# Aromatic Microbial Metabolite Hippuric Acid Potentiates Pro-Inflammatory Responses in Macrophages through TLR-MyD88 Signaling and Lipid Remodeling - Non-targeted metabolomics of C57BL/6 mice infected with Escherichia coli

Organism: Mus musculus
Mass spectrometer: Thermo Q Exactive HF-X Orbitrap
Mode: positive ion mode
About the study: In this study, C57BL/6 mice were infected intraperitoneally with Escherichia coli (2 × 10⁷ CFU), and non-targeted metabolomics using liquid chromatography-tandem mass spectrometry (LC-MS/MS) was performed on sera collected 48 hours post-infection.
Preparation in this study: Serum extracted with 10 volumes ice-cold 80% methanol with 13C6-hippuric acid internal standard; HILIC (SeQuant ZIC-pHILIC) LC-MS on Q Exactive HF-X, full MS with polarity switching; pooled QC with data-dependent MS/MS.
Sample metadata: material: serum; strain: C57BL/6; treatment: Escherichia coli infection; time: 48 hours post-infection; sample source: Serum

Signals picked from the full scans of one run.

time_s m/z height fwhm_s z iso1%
848 175.123 7.0e5 14 - -
849 173.081 9.3e5 412 - -
849 156.074 4.7e5 24 - -
849 176.967 4.4e5 17 - -
853 189.135 3.9e5 14 - -
857 214.091 3.4e6 31 - -
858 59.061 6.2e6 5 - -
858 88.076 5.3e6 10 - -
858 193.134 4.3e5 204 - -
858 353.939 4.1e5 126 - -
859 118.087 6.5e6 70 - -
860 172.134 2.5e6 9 - -
860 394.892 6.7e5 121 - -
861 176.968 4.0e5 10 - -
862 61.040 2.0e6 10 - -
862 212.100 6.9e5 14 - -
862 176.975 4.5e5 16 - -
866 135.102 3.7e6 33 - -
866 165.088 3.6e6 6 - -
866 212.090 7.0e5 33 - -
867 114.092 6.7e6 24 - -
867 61.040 1.9e6 5 - -
867 212.102 6.5e5 127 - -
867 728.809 3.2e5 112 - -
868 239.140 3.8e6 15 - -
871 165.088 2.9e6 12 - -
871 172.134 2.6e6 17 - -
872 88.076 5.4e6 14 - -
874 59.061 7.0e6 16 - -
874 354.940 4.2e5 126 - -
877 61.040 1.9e6 43 - -
877 212.090 6.9e5 37 - -
882 88.076 5.2e6 10 - -
887 236.939 3.1e5 126 - -
888 110.072 4.3e6 28 - -
889 176.967 3.7e5 19 - -
891 110.072 3.6e6 6 - -
891 212.091 7.2e5 6 - -
893 528.900 2.3e6 122 - -
893 704.864 5.5e5 118 - -
895 59.061 6.6e6 17 - -
895 88.076 5.5e6 16 - -
895 91.055 1.6e6 107 - -
898 158.961 9.7e5 51 - -
900 135.102 3.5e6 82 - -
900 212.091 5.9e5 5 - -
902 239.139 4.0e6 28 - -
903 195.123 8.4e5 49 - -
905 172.134 2.5e6 18 - -
905 212.103 4.9e5 11 - -
906 239.139 4.0e6 15 - -
906 214.091 3.6e6 43 - -
909 212.090 7.3e5 22 - -
910 374.906 4.0e5 125 - -
914 59.061 4.2e6 20 - -
917 198.954 4.1e6 34 - -
918 411.919 3.2e5 125 - -
919 212.090 6.4e5 27 - -
919 176.967 4.0e5 36 - -
920 88.076 5.3e6 11 - -
920 61.040 1.9e6 12 - -
921 217.108 2.8e6 7 - -
926 210.080 3.3e5 272 - -
927 118.087 6.0e6 16 - -
927 222.113 4.3e5 411 - -
927 259.967 4.0e5 222 - -
928 376.894 3.6e5 96 - -
928 214.928 3.0e5 125 - -
929 214.091 3.5e6 12 - -
929 550.870 4.9e5 117 - -
931 235.967 6.9e5 206 - -
932 552.846 9.2e5 120 - -
935 114.092 6.1e6 8 - -
937 118.087 6.1e6 6 - -
937 239.140 4.3e6 33 1 13
937 59.061 3.0e6 14 - -
937 172.134 2.5e6 24 - -
938 198.954 4.8e6 11 - -
940 212.090 7.1e5 14 - -
944 374.918 3.1e6 57 1 3
944 61.040 1.8e6 27 - -
944 550.882 1.1e6 100 - -
945 572.864 7.7e5 8 - -
945 276.931 3.1e5 10 - -
946 396.900 2.3e6 8 - -
946 64.016 1.7e6 5 - -
946 594.846 5.7e5 7 - -
947 220.936 4.9e6 7 - -
947 172.134 2.3e6 19 - -
947 418.882 1.9e6 7 - -
947 616.828 5.5e5 7 - -
947 638.810 4.5e5 6 - -
948 128.954 6.6e6 5 - -
948 114.092 6.5e6 21 - -
948 59.061 2.5e6 12 - -
948 440.864 1.4e6 7 - -
948 462.846 1.1e6 7 - -
948 682.774 3.0e5 6 - -
948 660.792 2.9e5 6 - -
950 195.123 7.0e5 23 - -
